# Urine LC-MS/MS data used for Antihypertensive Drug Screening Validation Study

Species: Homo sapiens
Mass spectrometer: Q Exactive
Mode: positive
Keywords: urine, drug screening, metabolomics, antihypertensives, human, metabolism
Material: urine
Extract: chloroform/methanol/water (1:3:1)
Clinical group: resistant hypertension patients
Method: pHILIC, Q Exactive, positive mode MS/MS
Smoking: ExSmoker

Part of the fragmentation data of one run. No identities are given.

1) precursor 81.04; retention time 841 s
mz | 54.034 | 53.998 | 54.943
abundance | 100 | 28 | 3

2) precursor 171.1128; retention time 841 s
mz | 125.107 | 171.113 | 72.045 | 111.092 | 108.080 | 57.057 | 89.071 | 72.081 | 55.055 | 84.081 | 83.085 | 154.087 | 100.076 | 113.108
abundance | 100 | 90 | 20 | 13 | 13 | 11 | 11 | 11 | 8 | 7 | 4 | 4 | 3 | 3

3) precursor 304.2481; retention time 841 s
mz | 111.116 | 69.070 | 199.169 | 55.055 | 53.003 | 83.085 | 71.049
abundance | 100 | 76 | 12 | 10 | 6 | 3 | 1

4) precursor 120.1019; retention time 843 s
mz | 102.092 | 84.081 | 120.102 | 58.065 | 56.050 | 59.050 | 112.870 | 111.035 | 74.060 | 53.003 | 59.075 | 52.948
abundance | 100 | 82 | 44 | 23 | 19 | 5 | 5 | 4 | 4 | 4 | 4 | 4

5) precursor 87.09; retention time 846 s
mz | 70.065 | 87.092 | 53.039 | 58.066
abundance | 100 | 17 | 10 | 8

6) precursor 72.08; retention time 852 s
mz | 72.081 | 55.055 | 57.058 | 56.050 | 53.039
abundance | 100 | 22 | 12 | 2 | 1

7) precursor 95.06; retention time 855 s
mz | 53.998 | 95.060 | 54.034 | 68.050
abundance | 100 | 64 | 54 | 11

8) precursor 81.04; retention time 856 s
mz | 54.034 | 53.998 | 74.995 | 60.892 | 58.073
abundance | 100 | 33 | 5 | 4 | 4

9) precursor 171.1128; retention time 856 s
mz | 125.108 | 171.113 | 72.045 | 108.080 | 89.071 | 55.054 | 72.080 | 84.081 | 111.092 | 57.058 | 83.086 | 100.112 | 126.092 | 130.159
abundance | 100 | 77 | 18 | 13 | 11 | 10 | 10 | 9 | 8 | 8 | 3 | 3 | 3 | 2

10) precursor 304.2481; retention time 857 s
mz | 111.116 | 69.070 | 55.054 | 199.168 | 53.002 | 164.920 | 142.939 | 83.085 | 71.049 | 67.054
abundance | 100 | 82 | 13 | 12 | 7 | 5 | 3 | 3 | 2 | 1

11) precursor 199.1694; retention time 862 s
mz | 69.070 | 111.116 | 55.054 | 53.003 | 83.085 | 158.155 | 181.074 | 171.088 | 57.070 | 71.049 | 156.065 | 150.146 | 74.096 | 160.158
abundance | 100 | 68 | 14 | 9 | 4 | 2 | 2 | 2 | 2 | 2 | 1 | 1 | 1 | 1

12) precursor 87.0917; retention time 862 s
mz | 70.065 | 87.092 | 53.039 | 58.066
abundance | 100 | 19 | 10 | 5

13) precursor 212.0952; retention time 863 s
mz | 212.096 | 58.065 | 123.011 | 72.081 | 90.091 | 168.069 | 88.075 | 59.050 | 53.002 | 70.065 | 141.021 | 86.097
abundance | 100 | 14 | 12 | 11 | 8 | 4 | 4 | 3 | 2 | 1 | 1 | 1

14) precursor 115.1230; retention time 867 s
mz | 72.081 | 74.096 | 55.055 | 57.058 | 98.097 | 115.123 | 58.065 | 70.065 | 56.050
abundance | 100 | 44 | 34 | 7 | 6 | 4 | 3 | 3 | 2

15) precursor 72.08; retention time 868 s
mz | 72.081 | 55.055 | 57.057 | 56.050 | 70.065 | 53.039
abundance | 100 | 25 | 14 | 1 | 1 | 1

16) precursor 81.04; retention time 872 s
mz | 54.034 | 53.998 | 67.953
abundance | 100 | 29 | 5

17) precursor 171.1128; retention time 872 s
mz | 125.108 | 171.113 | 72.044 | 111.092 | 57.057 | 108.080 | 72.081 | 84.081 | 89.071 | 55.055 | 100.111 | 83.085 | 154.087 | 70.065
abundance | 100 | 76 | 24 | 13 | 9 | 8 | 8 | 5 | 4 | 4 | 3 | 3 | 2 | 2

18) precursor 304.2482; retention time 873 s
mz | 111.116 | 69.070 | 199.168 | 55.055 | 53.003 | 164.920 | 83.085 | 71.049 | 286.037 | 244.027
abundance | 100 | 74 | 13 | 11 | 5 | 3 | 3 | 2 | 1 | 1

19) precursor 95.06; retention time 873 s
mz | 53.998 | 95.060 | 54.034 | 68.050 | 50.974
abundance | 100 | 61 | 32 | 9 | 3

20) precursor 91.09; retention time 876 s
mz | 73.084 | 71.069 | 71.879
abundance | 100 | 12 | 2

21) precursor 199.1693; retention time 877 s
mz | 69.070 | 111.116 | 55.054 | 53.003 | 181.071 | 158.153 | 83.085 | 67.054 | 143.962 | 71.049
abundance | 100 | 76 | 15 | 11 | 4 | 3 | 3 | 2 | 2 | 2

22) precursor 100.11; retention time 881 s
mz | 100.112 | 55.055 | 72.081 | 83.086
abundance | 100 | 39 | 30 | 15

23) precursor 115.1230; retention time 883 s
mz | 72.081 | 74.096 | 55.055 | 98.096 | 115.123 | 57.057 | 70.065 | 58.065 | 56.050 | 53.039
abundance | 100 | 41 | 35 | 7 | 6 | 6 | 2 | 2 | 1 | 1

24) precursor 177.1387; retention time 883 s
mz | 94.065 | 177.139 | 84.081 | 120.081 | 72.081 | 134.096 | 83.918 | 51.959 | 66.980
abundance | 100 | 38 | 26 | 10 | 6 | 6 | 4 | 4 | 3

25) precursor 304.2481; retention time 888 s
mz | 111.116 | 69.070 | 199.168 | 55.055 | 53.003 | 83.085 | 71.049 | 244.027
abundance | 100 | 71 | 13 | 10 | 6 | 3 | 2 | 2

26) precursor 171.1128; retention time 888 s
mz | 125.108 | 171.113 | 72.045 | 111.092 | 108.080 | 72.080 | 89.071 | 57.057 | 55.055 | 84.081 | 130.160 | 100.112 | 83.085 | 154.085
abundance | 100 | 85 | 27 | 12 | 12 | 11 | 10 | 9 | 8 | 5 | 4 | 3 | 3 | 3

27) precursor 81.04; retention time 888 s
mz | 54.034 | 53.998
abundance | 100 | 28

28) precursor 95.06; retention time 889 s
mz | 53.998 | 54.034 | 95.060 | 68.050 | 77.036
abundance | 100 | 63 | 55 | 6 | 4

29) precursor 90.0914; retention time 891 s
mz | 72.081 | 90.091 | 70.065 | 57.057 | 56.050
abundance | 100 | 50 | 12 | 3 | 2

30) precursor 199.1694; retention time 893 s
mz | 69.070 | 111.116 | 55.054 | 53.003 | 181.071 | 158.153 | 55.057 | 71.049 | 156.063 | 147.143 | 173.807 | 83.086 | 181.850 | 57.070
abundance | 100 | 76 | 14 | 4 | 3 | 3 | 2 | 2 | 2 | 1 | 1 | 1 | 1 | 1

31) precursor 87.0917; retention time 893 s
mz | 70.065 | 87.092 | 53.039 | 58.066
abundance | 100 | 17 | 11 | 8

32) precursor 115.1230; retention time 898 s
mz | 72.081 | 74.096 | 55.055 | 57.058 | 98.096 | 115.123 | 70.065 | 53.039
abundance | 100 | 36 | 35 | 7 | 6 | 5 | 2 | 1

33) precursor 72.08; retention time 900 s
mz | 72.081 | 55.055 | 57.058 | 53.039 | 56.050
abundance | 100 | 21 | 10 | 1 | 1

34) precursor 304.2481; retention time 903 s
mz | 111.116 | 69.070 | 55.054 | 199.169 | 53.002 | 83.086 | 67.054
abundance | 100 | 77 | 14 | 11 | 6 | 3 | 2

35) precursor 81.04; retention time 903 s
mz | 54.034 | 53.998 | 77.999
abundance | 100 | 16 | 6

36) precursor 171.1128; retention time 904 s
mz | 125.108 | 171.113 | 72.045 | 111.092 | 108.080 | 89.071 | 57.057 | 55.055 | 84.081 | 83.085 | 72.080 | 100.112 | 70.065 | 154.087
abundance | 100 | 94 | 32 | 16 | 14 | 14 | 11 | 5 | 5 | 4 | 4 | 4 | 3 | 3

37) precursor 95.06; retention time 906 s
mz | 53.998 | 95.060 | 54.034 | 75.009
abundance | 100 | 73 | 47 | 6

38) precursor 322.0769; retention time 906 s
mz | 84.044 | 240.050 | 56.050 | 212.055 | 194.044 | 258.062 | 130.050 | 174.040 | 166.049 | 276.073 | 102.055 | 68.997 | 176.034 | 129.018
abundance | 100 | 47 | 47 | 44 | 35 | 25 | 24 | 16 | 14 | 13 | 11 | 11 | 10 | 9

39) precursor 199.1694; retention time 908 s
mz | 69.070 | 111.116 | 55.055 | 53.003 | 74.096 | 83.085 | 158.155 | 57.070 | 194.221 | 79.966 | 157.074 | 90.869 | 50.063
abundance | 100 | 74 | 16 | 11 | 3 | 2 | 2 | 2 | 2 | 2 | 2 | 1 | 1

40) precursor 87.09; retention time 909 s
mz | 70.065 | 87.092 | 53.039 | 58.065
abundance | 100 | 17 | 10 | 6

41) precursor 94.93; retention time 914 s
mz | 53.998 | 54.034 | 68.050 | 94.930
abundance | 100 | 50 | 20 | 14

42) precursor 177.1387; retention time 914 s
mz | 94.065 | 177.138 | 84.081 | 120.081 | 134.096 | 96.044 | 72.080 | 100.139
abundance | 100 | 41 | 23 | 17 | 5 | 2 | 1 | 1

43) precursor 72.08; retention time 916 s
mz | 72.081 | 55.055 | 57.058 | 56.050 | 67.011 | 69.012
abundance | 100 | 25 | 10 | 1 | 1 | 1

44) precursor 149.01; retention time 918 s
mz | 125.997 | 62.929 | 59.049 | 73.065
abundance | 100 | 45 | 29 | 10

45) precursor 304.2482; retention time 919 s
mz | 111.116 | 69.070 | 199.169 | 55.054 | 53.002 | 83.085 | 71.049 | 57.070
abundance | 100 | 71 | 12 | 11 | 6 | 3 | 2 | 2

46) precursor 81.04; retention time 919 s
mz | 54.034 | 53.998
abundance | 100 | 24

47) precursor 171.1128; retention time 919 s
mz | 125.108 | 171.113 | 72.045 | 111.092 | 72.080 | 108.080 | 89.071 | 55.054 | 57.057 | 100.112 | 84.081 | 70.065 | 77.961
abundance | 100 | 85 | 24 | 22 | 15 | 12 | 11 | 10 | 6 | 5 | 5 | 3 | 2

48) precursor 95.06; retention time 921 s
mz | 53.998 | 95.061 | 54.034 | 68.050
abundance | 100 | 65 | 48 | 8

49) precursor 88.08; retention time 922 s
mz | 70.065 | 71.068 | 71.049 | 53.039 | 53.003 | 58.065
abundance | 100 | 9 | 5 | 3 | 3 | 2

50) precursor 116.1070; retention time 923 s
mz | 116.107 | 58.066 | 59.073 | 72.081 | 84.081 | 73.084 | 56.050 | 56.058 | 98.097 | 55.055 | 107.960
abundance | 100 | 46 | 19 | 4 | 2 | 1 | 1 | 1 | 1 | 1 | 1

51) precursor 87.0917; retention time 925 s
mz | 70.065 | 87.092 | 53.039 | 58.065
abundance | 100 | 17 | 11 | 5

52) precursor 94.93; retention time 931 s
mz | 53.998 | 54.034 | 94.929 | 68.050 | 66.924
abundance | 100 | 46 | 24 | 20 | 5

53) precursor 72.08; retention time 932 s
mz | 72.081 | 55.055 | 57.058 | 56.050 | 53.039
abundance | 100 | 22 | 11 | 1 | 1

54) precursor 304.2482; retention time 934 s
mz | 111.116 | 69.070 | 199.168 | 55.054 | 53.003 | 83.085 | 71.049 | 57.070
abundance | 100 | 72 | 13 | 11 | 5 | 3 | 2 | 1

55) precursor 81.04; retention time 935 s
mz | 54.034 | 53.998 | 68.942
abundance | 100 | 30 | 5

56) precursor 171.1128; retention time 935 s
mz | 125.108 | 171.113 | 72.045 | 89.071 | 111.092 | 72.081 | 84.081 | 108.080 | 55.055 | 57.057 | 83.085 | 70.065 | 100.112 | 113.108
abundance | 100 | 98 | 37 | 14 | 14 | 12 | 12 | 11 | 6 | 6 | 5 | 4 | 4 | 3

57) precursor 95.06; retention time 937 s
mz | 53.998 | 95.060 | 54.034 | 68.050 | 76.024
abundance | 100 | 97 | 40 | 15 | 6

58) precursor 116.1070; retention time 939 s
mz | 116.107 | 58.066 | 59.073 | 72.081 | 84.081 | 73.084 | 70.065 | 98.097 | 55.054 | 56.050
abundance | 100 | 41 | 22 | 8 | 3 | 1 | 1 | 1 | 1 | 1

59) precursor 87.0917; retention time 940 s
mz | 70.065 | 87.092 | 53.039 | 58.066
abundance | 100 | 15 | 11 | 7

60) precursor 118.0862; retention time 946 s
mz | 118.086 | 100.075 | 82.065 | 55.055 | 58.065 | 60.081 | 67.042 | 80.049 | 89.023 | 56.050 | 73.916 | 72.081
abundance | 100 | 44 | 33 | 30 | 23 | 8 | 5 | 5 | 5 | 5 | 4 | 4

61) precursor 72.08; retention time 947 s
mz | 72.081 | 55.055 | 57.058 | 56.050 | 63.044
abundance | 100 | 24 | 11 | 1 | 1

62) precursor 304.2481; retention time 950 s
mz | 111.116 | 69.070 | 199.169 | 55.055 | 53.003 | 57.070 | 83.085 | 71.049
abundance | 100 | 74 | 13 | 10 | 5 | 2 | 1 | 1

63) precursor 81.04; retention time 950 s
mz | 54.034 | 53.998
abundance | 100 | 26

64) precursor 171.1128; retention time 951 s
mz | 125.108 | 171.113 | 74.097 | 111.092 | 72.045 | 72.081 | 108.080 | 121.965 | 84.081 | 89.071 | 113.107 | 111.117 | 114.067 | 57.058
abundance | 100 | 83 | 62 | 23 | 23 | 19 | 15 | 14 | 13 | 12 | 12 | 11 | 6 | 6

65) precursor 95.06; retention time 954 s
mz | 53.998 | 95.060 | 54.034 | 68.050 | 69.096
abundance | 100 | 71 | 44 | 15 | 6

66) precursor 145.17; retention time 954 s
mz | 121.967 | 62.929 | 103.955 | 100.112 | 58.065 | 80.940 | 97.076 | 72.080
abundance | 100 | 99 | 4 | 2 | 2 | 2 | 2 | 2

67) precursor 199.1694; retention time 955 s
mz | 69.070 | 111.116 | 55.054 | 53.002 | 181.073 | 83.085 | 74.096 | 67.054 | 158.155 | 71.049 | 57.070 | 71.906
abundance | 100 | 81 | 15 | 8 | 2 | 2 | 2 | 2 | 2 | 2 | 1 | 1

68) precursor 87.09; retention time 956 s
mz | 70.065 | 87.092 | 53.039 | 58.066
abundance | 100 | 13 | 11 | 7

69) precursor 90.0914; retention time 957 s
mz | 72.081 | 90.091 | 70.065 | 73.084 | 55.054 | 56.050 | 65.057
abundance | 100 | 50 | 12 | 8 | 3 | 2 | 1

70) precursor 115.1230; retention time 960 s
mz | 72.081 | 74.097 | 55.054 | 98.096 | 115.123 | 57.057 | 70.065 | 58.065
abundance | 100 | 36 | 36 | 7 | 6 | 6 | 3 | 1

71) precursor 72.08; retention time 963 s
mz | 72.081 | 55.055 | 57.058 | 56.050 | 53.039
abundance | 100 | 20 | 11 | 1 | 1

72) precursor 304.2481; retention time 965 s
mz | 111.116 | 69.070 | 55.054 | 199.169 | 53.002 | 83.085 | 71.049
abundance | 100 | 74 | 14 | 12 | 6 | 3 | 2

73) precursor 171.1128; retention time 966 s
mz | 125.108 | 171.113 | 72.045 | 89.071 | 111.092 | 57.057 | 108.080 | 83.085 | 55.055 | 100.112 | 72.081 | 84.081 | 154.087 | 114.091
abundance | 100 | 82 | 26 | 15 | 14 | 12 | 12 | 10 | 6 | 6 | 6 | 5 | 4 | 3

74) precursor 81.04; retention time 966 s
mz | 54.034 | 53.998
abundance | 100 | 9

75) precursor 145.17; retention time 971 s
mz | 62.929 | 121.967 | 103.955 | 86.096 | 80.940 | 58.065 | 100.112 | 97.076 | 128.107
abundance | 100 | 99 | 5 | 4 | 3 | 3 | 2 | 2 | 1

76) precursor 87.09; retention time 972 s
mz | 70.065 | 87.092 | 53.039 | 58.065
abundance | 100 | 18 | 12 | 7

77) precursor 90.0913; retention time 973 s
mz | 72.081 | 90.091 | 70.065 | 55.055 | 73.084 | 57.057
abundance | 100 | 50 | 11 | 3 | 3 | 1

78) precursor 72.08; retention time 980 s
mz | 72.081 | 55.055 | 57.058 | 56.050 | 60.027
abundance | 100 | 26 | 11 | 2 | 1

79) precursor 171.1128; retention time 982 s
mz | 125.108 | 171.113 | 72.045 | 111.092 | 89.071 | 72.080 | 108.080 | 84.081 | 100.112 | 55.054 | 57.057 | 58.066 | 154.087 | 93.881
abundance | 100 | 79 | 22 | 17 | 12 | 11 | 11 | 10 | 6 | 5 | 5 | 4 | 4 | 2

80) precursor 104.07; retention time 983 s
mz | 58.065 | 60.081 | 62.982 | 104.071 | 94.999
abundance | 100 | 63 | 14 | 14 | 11

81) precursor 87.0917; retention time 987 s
mz | 70.065 | 87.092 | 53.039 | 58.066
abundance | 100 | 14 | 12 | 8

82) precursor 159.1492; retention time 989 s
mz | 83.049 | 100.075 | 159.150 | 55.055 | 72.081 | 60.081 | 72.044 | 98.096 | 86.084 | 115.123 | 116.108 | 70.065 | 57.925
abundance | 100 | 67 | 35 | 27 | 25 | 20 | 9 | 9 | 5 | 5 | 5 | 4 | 2

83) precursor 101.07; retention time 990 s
mz | 60.081 | 59.061 | 60.045 | 97.926
abundance | 100 | 72 | 6 | 1

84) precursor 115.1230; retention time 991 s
mz | 72.081 | 74.096 | 55.055 | 98.096 | 57.058 | 115.123 | 70.065 | 111.117 | 58.065 | 53.039
abundance | 100 | 42 | 36 | 7 | 6 | 5 | 4 | 4 | 1 | 1

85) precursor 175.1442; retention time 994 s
mz | 70.065 | 84.081 | 116.071 | 175.145 | 60.081 | 130.087 | 78.072 | 130.989 | 85.065
abundance | 100 | 62 | 34 | 19 | 19 | 15 | 3 | 3 | 3

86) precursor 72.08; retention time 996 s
mz | 72.081 | 55.055 | 57.057 | 56.050 | 64.030
abundance | 100 | 23 | 12 | 1 | 1

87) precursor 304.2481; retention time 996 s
mz | 111.116 | 69.070 | 199.169 | 203.151 | 212.096 | 55.054 | 74.096 | 189.159 | 53.003 | 83.086 | 207.159 | 287.220 | 71.049 | 114.066
abundance | 100 | 72 | 20 | 17 | 10 | 10 | 8 | 6 | 5 | 3 | 3 | 3 | 2 | 2

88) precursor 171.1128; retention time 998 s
mz | 125.108 | 171.113 | 72.045 | 111.092 | 108.081 | 89.071 | 84.081 | 57.057 | 72.080 | 55.055 | 83.085 | 100.010 | 113.107 | 58.065
abundance | 100 | 83 | 26 | 16 | 15 | 13 | 13 | 11 | 6 | 5 | 3 | 3 | 3 | 3

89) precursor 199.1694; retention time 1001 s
mz | 69.070 | 111.116 | 55.054 | 53.003 | 158.153 | 83.086 | 181.071 | 71.049 | 131.042 | 64.049 | 56.965 | 74.097
abundance | 100 | 66 | 12 | 7 | 2 | 2 | 2 | 2 | 1 | 1 | 1 | 1

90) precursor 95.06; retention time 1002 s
mz | 53.998 | 95.060 | 54.034 | 68.050 | 71.024
abundance | 100 | 69 | 47 | 8 | 6

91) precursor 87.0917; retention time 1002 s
mz | 70.065 | 87.092 | 53.039 | 58.066
abundance | 100 | 18 | 11 | 7
